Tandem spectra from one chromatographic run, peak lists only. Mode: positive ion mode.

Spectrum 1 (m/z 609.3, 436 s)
strong (>30%): 609.3
medium (5-30%): 123.4 159.0 160.1 203.0 243.1 248.1 421.9 567.5 609.3

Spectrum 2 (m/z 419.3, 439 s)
strong (>30%): 419.3
medium (5-30%): 91.0 123.1 225.0 244.4 294.2 338.3 417.3 417.4 419.4

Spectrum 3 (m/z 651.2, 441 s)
strong (>30%): 119.0 123.0 149.0 184.1 423.8 425.3 593.3 648.1 648.5 649.4

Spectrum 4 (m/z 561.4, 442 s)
strong (>30%): 220.9 261.2 313.5 449.8 561.4
medium (5-30%): 181.0 262.9 330.4 465.5 495.3

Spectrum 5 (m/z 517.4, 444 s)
strong (>30%): 155.1 223.0 235.1 240.1 298.2 339.2 429.3 432.4 449.4 517.4

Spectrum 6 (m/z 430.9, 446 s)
strong (>30%): 429.3
medium (5-30%): 221.1 226.9 227.0 263.2 289.2 312.3 345.3 428.4 429.4

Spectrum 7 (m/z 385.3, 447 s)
strong (>30%): 385.3
medium (5-30%): 179.1 181.0 184.8 232.3 234.8 291.2 325.2 338.9 345.2

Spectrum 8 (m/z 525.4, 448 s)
strong (>30%): 525.4
medium (5-30%): 131.1 228.1 237.1 341.2 365.2 483.3 511.5 523.3 525.3

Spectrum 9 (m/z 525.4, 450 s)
strong (>30%): 525.3
medium (5-30%): 79.8 102.2 155.1 252.9 283.1 370.9 407.3 409.1 518.7

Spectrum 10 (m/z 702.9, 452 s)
strong (>30%): 137.1 159.0 184.1 227.0 388.3 559.3 699.5 700.4 700.5
medium (5-30%): 127.3

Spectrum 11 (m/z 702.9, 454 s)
strong (>30%): 107.2 149.1 159.0 201.2 215.7 227.0 277.2 279.9 700.9 702.9

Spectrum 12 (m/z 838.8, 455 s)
strong (>30%): 159.0 179.1 227.0 275.1 363.3 405.3 408.8 421.2 501.4 646.2

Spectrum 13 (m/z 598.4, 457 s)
strong (>30%): 133.1 193.0 208.3 305.2 359.2 503.3 511.4 531.6 576.7 598.4

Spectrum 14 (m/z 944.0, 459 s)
strong (>30%): 108.0 174.9 293.2 324.1 381.2 553.1 568.9 715.7 750.7 940.6

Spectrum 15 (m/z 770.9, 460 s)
strong (>30%): 227.0
medium (5-30%): 50.5 91.0 159.0 195.0 199.2 362.9 437.8 459.8 530.8

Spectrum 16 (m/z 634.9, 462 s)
strong (>30%): 159.0 169.1 184.1 226.9 634.9
medium (5-30%): 90.0 218.0 323.1 351.2 598.4

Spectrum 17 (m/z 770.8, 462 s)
strong (>30%): 159.0 227.0 362.9 524.4 767.0
medium (5-30%): 190.9 245.0 257.2 294.9 767.6

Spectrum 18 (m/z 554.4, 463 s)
strong (>30%): 144.9 181.0 193.0 222.9 223.1 236.1 298.9 389.2 483.3 554.4

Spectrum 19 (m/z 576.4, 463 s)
strong (>30%): 371.2 576.4
medium (5-30%): 189.1 191.1 203.1 264.0 347.2 467.9 502.2 573.4

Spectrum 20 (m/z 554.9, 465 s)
strong (>30%): 159.0 181.1 195.6 230.0 284.9 288.2 554.9
medium (5-30%): 95.3 133.1 198.1

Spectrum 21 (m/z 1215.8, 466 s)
strong (>30%): 163.1 389.3 430.9 525.3 721.2 750.7 819.3 838.7 1145.5 1215.7

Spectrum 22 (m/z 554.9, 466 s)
strong (>30%): 58.3 63.5 196.1 223.1 352.9 438.2 465.5 539.9 552.4 554.9

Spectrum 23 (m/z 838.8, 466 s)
strong (>30%): 159.0 227.0 362.9
medium (5-30%): 52.9 135.0 138.7 220.9 430.9 554.8 836.2

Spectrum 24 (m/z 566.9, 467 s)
strong (>30%): 91.1 97.1 153.0 227.0 445.3 564.4 565.2
medium (5-30%): 85.9 228.0 455.3

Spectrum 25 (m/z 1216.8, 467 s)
strong (>30%): 83.2 227.0 294.6 361.3 371.2 838.8 911.6 947.6 1216.7 1216.8

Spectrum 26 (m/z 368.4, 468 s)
strong (>30%): 368.4
medium (5-30%): 139.6 159.4 189.8 207.1 280.2 301.1 304.1 324.3 368.5

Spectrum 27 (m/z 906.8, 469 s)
strong (>30%): 92.1 227.0 228.0 294.9 343.2 362.9
medium (5-30%): 159.0 287.0 829.1 870.5

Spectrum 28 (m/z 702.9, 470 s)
strong (>30%): 159.0 226.9
medium (5-30%): 60.1 160.0 206.6 362.9 483.3 495.1 702.6 703.1

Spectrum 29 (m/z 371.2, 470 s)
strong (>30%): 119.1 241.0 300.2 368.4 369.4 371.4
medium (5-30%): 184.2 307.2 364.7 371.1

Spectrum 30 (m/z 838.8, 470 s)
strong (>30%): 159.0 226.9
medium (5-30%): 63.9 287.0 294.9 362.9 430.9 456.2 520.8 686.6

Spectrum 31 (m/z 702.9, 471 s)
strong (>30%): 226.9
medium (5-30%): 107.1 123.1 159.0 235.1 357.2 362.9 363.3 660.3 699.5

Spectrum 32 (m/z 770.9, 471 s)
strong (>30%): 159.0 185.7 227.0 294.9 350.2 364.0 367.8 661.3 708.5 726.8

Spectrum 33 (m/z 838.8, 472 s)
strong (>30%): 133.0 226.9 228.9 362.9 373.2
medium (5-30%): 78.3 335.2 376.3 430.9 659.5

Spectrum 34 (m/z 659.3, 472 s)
strong (>30%): 659.3
medium (5-30%): 221.1 225.1 349.0 388.2 391.2 626.9 656.9 657.5 657.7

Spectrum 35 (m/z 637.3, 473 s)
strong (>30%): 227.0 337.0 338.0 393.1 525.2 526.2 581.2 582.2
medium (5-30%): 227.0 469.1

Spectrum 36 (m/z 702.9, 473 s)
strong (>30%): 659.3 660.3
medium (5-30%): 122.2 159.0 227.0 659.4 661.3 677.3
weak (<5%): 662.4 667.8

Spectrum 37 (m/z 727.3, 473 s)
strong (>30%): 659.3
medium (5-30%): 660.3 685.4
weak (<5%): 189.2 364.8 390.2 627.6 686.4 727.4 727.5

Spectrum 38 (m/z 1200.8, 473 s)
strong (>30%): 226.9 362.9 659.3 1200.8
medium (5-30%): 135.0 294.9 430.9 452.2 601.2 660.3

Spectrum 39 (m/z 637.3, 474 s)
strong (>30%): 337.0 393.1 525.2 581.2 582.2
medium (5-30%): 147.1 239.0 338.0 469.1 583.2

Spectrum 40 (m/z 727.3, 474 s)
strong (>30%): 659.3 660.3
medium (5-30%): 135.0 290.9 616.7 660.6 661.3 677.3 685.4 706.2

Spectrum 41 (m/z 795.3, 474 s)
strong (>30%): 659.3
medium (5-30%): 108.6 226.9 659.4 660.3 661.3 677.3 727.3 793.5 795.5

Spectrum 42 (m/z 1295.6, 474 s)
strong (>30%): 659.3
medium (5-30%): 70.0 226.9 227.0 269.0 632.2 660.3 678.3 885.9 978.3

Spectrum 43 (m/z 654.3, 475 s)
strong (>30%): 128.6 197.1 337.0 393.1 451.3 581.2 582.3 630.4 638.3 652.4

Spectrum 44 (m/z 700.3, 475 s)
strong (>30%): 659.3 660.3
medium (5-30%): 159.0 227.0 659.4 661.3 662.3
weak (<5%): 135.0 451.6 678.3

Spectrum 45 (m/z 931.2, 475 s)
strong (>30%): 227.0 291.1 295.2 320.9 659.3
medium (5-30%): 159.0 159.0 190.6 293.1 596.3

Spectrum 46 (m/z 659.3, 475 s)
strong (>30%): 659.3
medium (5-30%): 125.0 181.1 201.0 320.1 391.2 439.2 477.1 518.8 656.6

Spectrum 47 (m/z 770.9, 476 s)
strong (>30%): 131.1 159.0 227.0 362.9 430.9 474.2 569.1 611.8 767.5 770.6

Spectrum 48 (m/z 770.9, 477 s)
strong (>30%): 227.0
medium (5-30%): 142.5 159.0 199.1 219.1 294.9 362.9 432.3 432.8 768.6

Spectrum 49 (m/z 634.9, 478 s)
strong (>30%): 57.5 159.0 166.7 227.0 331.2 359.5 581.2
medium (5-30%): 185.1 215.5 469.1

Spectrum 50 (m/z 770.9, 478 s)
strong (>30%): 227.0
medium (5-30%): 133.1 135.0 159.0 228.0 264.1 294.9 362.9 403.3 430.3

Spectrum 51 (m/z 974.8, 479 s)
strong (>30%): 194.0 199.0 227.0 237.1 294.9 362.9 430.9
medium (5-30%): 566.9 568.9 770.5

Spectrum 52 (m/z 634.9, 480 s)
strong (>30%): 159.0 227.0
medium (5-30%): 67.3 144.5 151.7 153.5 363.9 543.3 626.0 634.8

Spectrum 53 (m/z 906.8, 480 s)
strong (>30%): 227.0 362.9 430.9
medium (5-30%): 102.1 160.0 164.5 228.0 236.1 255.2 712.7

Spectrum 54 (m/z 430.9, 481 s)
strong (>30%): 123.0 159.0 159.0 184.9 215.5 226.9 429.3 429.3
medium (5-30%): 291.2 322.9

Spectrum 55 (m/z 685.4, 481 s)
strong (>30%): 227.0 235.1 384.4 472.0 499.4 643.3 667.4 683.4 685.4 685.4

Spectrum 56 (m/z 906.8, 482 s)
strong (>30%): 227.0 362.9 430.9
medium (5-30%): 159.0 295.0 301.2 438.8 467.4 473.3 796.7

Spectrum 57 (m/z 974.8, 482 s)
strong (>30%): 159.0 227.0 345.2 362.9 430.9 498.9 695.3
medium (5-30%): 513.4 573.4 651.3

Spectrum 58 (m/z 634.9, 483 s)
strong (>30%): 159.0 227.0
medium (5-30%): 60.3 113.4 143.0 251.2 291.2 499.3 540.3 610.1

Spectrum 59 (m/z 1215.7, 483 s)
strong (>30%): 560.7 1215.7 1215.8
medium (5-30%): 159.0 499.3 567.9 617.5 849.5 943.7 977.8

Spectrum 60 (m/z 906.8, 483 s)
strong (>30%): 159.0 227.0
medium (5-30%): 185.4 192.9 230.9 362.9 373.6 430.9 431.9 499.3

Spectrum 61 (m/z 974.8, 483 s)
strong (>30%): 159.0 227.0 362.9 430.9
medium (5-30%): 57.5 323.2 361.9 740.7 790.9 971.8

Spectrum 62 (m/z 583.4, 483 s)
strong (>30%): 58.3 159.0 242.9 280.9 438.4 449.2 487.4 505.3 583.4 583.8

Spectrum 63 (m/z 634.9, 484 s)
strong (>30%): 159.0 226.9
medium (5-30%): 151.2 153.1 167.8 236.3 299.9 519.4 588.3 634.9

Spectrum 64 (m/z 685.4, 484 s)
strong (>30%): 227.0 663.0 685.4 685.6
medium (5-30%): 140.1 298.9 324.9 621.4 648.9 683.8

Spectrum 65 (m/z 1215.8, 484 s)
strong (>30%): 86.0 123.2 124.6 159.0 239.1 289.2 386.2 572.3 580.8 1215.8

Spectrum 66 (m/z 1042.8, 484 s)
strong (>30%): 159.0 226.9 295.8 362.9 430.9
medium (5-30%): 211.1 337.1 425.3 560.8 634.1

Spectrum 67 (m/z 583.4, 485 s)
strong (>30%): 583.4
medium (5-30%): 137.1 176.0 240.9 308.9 337.1 451.3 558.7 576.1 581.3

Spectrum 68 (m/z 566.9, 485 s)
strong (>30%): 159.0 227.0 485.2
medium (5-30%): 117.1 169.1 186.0 205.0 349.2 564.4 564.8

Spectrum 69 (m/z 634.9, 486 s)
strong (>30%): 227.0
medium (5-30%): 59.8 135.1 159.0 228.0 253.1 294.9 439.2 610.1 631.5

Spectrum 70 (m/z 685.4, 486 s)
strong (>30%): 685.4
medium (5-30%): 159.0 321.3 325.3 347.1 359.0 626.1 683.0 683.6 685.5

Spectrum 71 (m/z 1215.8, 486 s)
strong (>30%): 135.0 135.0 227.0 443.2 510.5 561.5 711.8 764.8 880.5 1215.8

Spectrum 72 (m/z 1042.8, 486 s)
strong (>30%): 227.0
medium (5-30%): 146.1 159.0 214.8 362.9 366.9 402.2 421.3 765.3 916.7

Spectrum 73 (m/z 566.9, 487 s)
strong (>30%): 159.0 227.0
medium (5-30%): 91.0 141.1 179.0 228.1 366.9 519.8 544.0 564.3

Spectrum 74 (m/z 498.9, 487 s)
strong (>30%): 159.0 226.9 496.3
medium (5-30%): 144.6 162.9 184.9 209.1 359.2 415.4 438.9

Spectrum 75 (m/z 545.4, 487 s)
strong (>30%): 154.4 158.1 545.4
medium (5-30%): 238.1 271.0 333.2 333.3 477.3 542.3 543.4

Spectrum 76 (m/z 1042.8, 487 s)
strong (>30%): 159.0 226.9 430.9
medium (5-30%): 216.0 294.9 296.8 344.2 376.3 498.9 549.4

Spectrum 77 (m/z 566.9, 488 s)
strong (>30%): 159.0 226.9 228.0 564.4
medium (5-30%): 64.1 103.0 199.1 259.0 452.4 532.4

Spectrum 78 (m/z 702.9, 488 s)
strong (>30%): 159.0 227.0
medium (5-30%): 133.0 184.9 231.0 322.9 348.2 433.0 699.0 700.5

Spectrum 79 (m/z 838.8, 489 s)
strong (>30%): 227.0
medium (5-30%): 78.4 124.5 159.0 209.1 227.0 275.1 347.2 362.9 430.9

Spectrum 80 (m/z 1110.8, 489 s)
strong (>30%): 226.9 362.9 388.9 498.9 708.5
medium (5-30%): 295.0 501.0 590.1 769.2 838.3

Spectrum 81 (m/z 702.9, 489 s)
strong (>30%): 159.0 227.0
medium (5-30%): 80.5 91.0 135.0 230.9 251.1 362.9 668.4 699.8

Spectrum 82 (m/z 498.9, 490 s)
strong (>30%): 70.8 91.0 111.0 159.0 159.0 226.9 241.0 427.3 467.3 496.8

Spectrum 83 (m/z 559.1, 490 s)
strong (>30%): 557.5 559.1 559.4 559.4
medium (5-30%): 216.9 293.2 447.5 450.4 524.8 557.3

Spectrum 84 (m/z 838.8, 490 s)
strong (>30%): 159.0 227.0 362.9
medium (5-30%): 154.8 376.2 430.9 529.8 599.2 700.3 818.6

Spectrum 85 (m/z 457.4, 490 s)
strong (>30%): 199.1 302.9 318.1 457.4
medium (5-30%): 126.1 175.0 177.4 361.2 389.2 444.3

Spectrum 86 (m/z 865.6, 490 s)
strong (>30%): 127.3 135.0 140.1 159.0 227.0 243.9 252.9 465.2 646.4 865.6

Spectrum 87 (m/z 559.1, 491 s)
strong (>30%): 119.1 153.1 162.9 280.9 331.2 557.3 559.1 559.4
medium (5-30%): 230.9 240.9

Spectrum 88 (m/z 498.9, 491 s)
strong (>30%): 159.0 162.9 224.1 227.0 263.1 287.1 411.3 429.2 480.8 497.3

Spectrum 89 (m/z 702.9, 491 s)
strong (>30%): 159.0 227.0
medium (5-30%): 205.1 295.9 505.8 664.8 678.1 699.6 700.6 702.6

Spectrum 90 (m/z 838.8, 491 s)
strong (>30%): 227.0
medium (5-30%): 91.0 159.0 228.0 253.0 362.9 430.9 431.9 800.6 802.5

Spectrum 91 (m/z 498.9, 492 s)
strong (>30%): 49.9 159.0 162.9 226.9 428.3 496.3
medium (5-30%): 179.1 251.1 431.3 467.3

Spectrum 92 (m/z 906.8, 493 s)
strong (>30%): 58.2 159.0 226.9 294.9 362.9
medium (5-30%): 134.1 430.9 498.9 649.3 656.3

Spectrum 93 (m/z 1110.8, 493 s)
strong (>30%): 227.0 362.9 430.9 498.9 767.3 825.9 838.3 891.7 1091.6 1107.3

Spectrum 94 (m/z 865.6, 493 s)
strong (>30%): 226.9 254.1 293.1 362.9 393.9 456.9 511.8 524.8 685.4 865.6

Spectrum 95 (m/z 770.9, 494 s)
strong (>30%): 159.0 226.9
medium (5-30%): 71.7 118.5 160.0 228.0 253.1 276.7 349.2 752.2

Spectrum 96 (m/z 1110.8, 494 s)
strong (>30%): 159.0 227.0 266.2 319.0 362.9 430.9 431.9 498.9 562.1 586.4

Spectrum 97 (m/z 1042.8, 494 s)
strong (>30%): 159.0 227.0 298.9 362.9 430.9
medium (5-30%): 173.1 286.7 433.0 519.9 622.8

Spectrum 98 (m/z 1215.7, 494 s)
strong (>30%): 226.9 280.0 604.9 804.6 1215.7
medium (5-30%): 330.9 377.6 448.8 549.4 941.7

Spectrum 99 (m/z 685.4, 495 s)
strong (>30%): 685.4
medium (5-30%): 135.0 171.1 187.1 221.1 295.2 637.6 654.9 662.9 685.5

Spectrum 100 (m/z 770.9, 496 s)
strong (>30%): 159.0 227.0
medium (5-30%): 76.8 228.0 294.9 362.9 371.2 430.9 450.2 770.7

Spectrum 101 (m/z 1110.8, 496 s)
strong (>30%): 159.0 227.0 430.9
medium (5-30%): 174.9 421.0 431.9 553.9 566.9 887.7 1046.1

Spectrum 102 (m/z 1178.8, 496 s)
strong (>30%): 193.1 227.0 228.9 566.9
medium (5-30%): 165.1 430.8 495.3 732.4 844.4 1004.7

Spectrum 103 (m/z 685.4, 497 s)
strong (>30%): 685.4
medium (5-30%): 111.3 159.0 298.9 340.5 384.6 420.8 472.3 574.5 685.6

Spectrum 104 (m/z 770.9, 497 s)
strong (>30%): 159.0 227.0 362.9
medium (5-30%): 156.6 262.9 285.6 294.9 359.2 519.1 749.8

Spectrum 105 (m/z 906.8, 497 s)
strong (>30%): 159.0 227.0 430.9
medium (5-30%): 146.1 153.0 283.3 362.9 437.2 559.5 628.8

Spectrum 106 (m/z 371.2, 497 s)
strong (>30%): 163.1 219.1 325.3 368.4 368.4 369.3 369.4 371.2
medium (5-30%): 221.1 235.0

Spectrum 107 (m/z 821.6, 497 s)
strong (>30%): 159.0 821.6
medium (5-30%): 227.0 279.3 301.2 366.9 388.9 420.9 462.9 752.5

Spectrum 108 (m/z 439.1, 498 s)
strong (>30%): 371.2
medium (5-30%): 90.0 209.1 260.0 291.1 301.1 301.2 302.2 350.2 373.2

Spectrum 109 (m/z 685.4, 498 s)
strong (>30%): 685.4
medium (5-30%): 683.6 685.5 685.6 685.6
weak (<5%): 199.2 301.2 473.4 663.1 683.6

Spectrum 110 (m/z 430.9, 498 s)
strong (>30%): 108.0 125.1 159.0 226.9 237.1 268.8 431.2
medium (5-30%): 292.3 429.3 429.4

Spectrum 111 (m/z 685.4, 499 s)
strong (>30%): 685.4
medium (5-30%): 683.6
weak (<5%): 122.0 193.1 195.1 261.1 261.1 273.2 299.8 628.5

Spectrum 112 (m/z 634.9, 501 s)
strong (>30%): 159.0 227.0
medium (5-30%): 49.4 311.3 483.6 536.4 566.4 632.2 634.7 634.8

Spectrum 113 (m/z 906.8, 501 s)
strong (>30%): 159.0 227.0 430.9
medium (5-30%): 98.2 120.9 228.9 296.0 301.2 362.9 363.9

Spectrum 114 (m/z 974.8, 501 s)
strong (>30%): 226.9
medium (5-30%): 74.8 159.0 167.5 237.1 301.2 362.9 430.9 498.9 617.4

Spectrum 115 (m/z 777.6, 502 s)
strong (>30%): 130.0 301.2 302.2 371.2 424.0 437.2 523.1 762.5 774.7 777.6

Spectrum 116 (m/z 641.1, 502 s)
strong (>30%): 55.2 159.0 203.0 279.1 301.2 371.2 441.4 556.4 641.4 641.4

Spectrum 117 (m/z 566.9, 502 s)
strong (>30%): 159.0 227.0
medium (5-30%): 91.0 146.5 159.0 243.1 298.1 447.3 496.8 563.4

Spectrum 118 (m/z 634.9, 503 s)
strong (>30%): 159.0 226.9
medium (5-30%): 134.2 230.9 232.0 297.1 376.2 513.4 521.4 576.4

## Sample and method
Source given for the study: Actinomyces
Acquired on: maXis
Data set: ICBG Stuffs Upload
Keywords: proteomics
MassIVE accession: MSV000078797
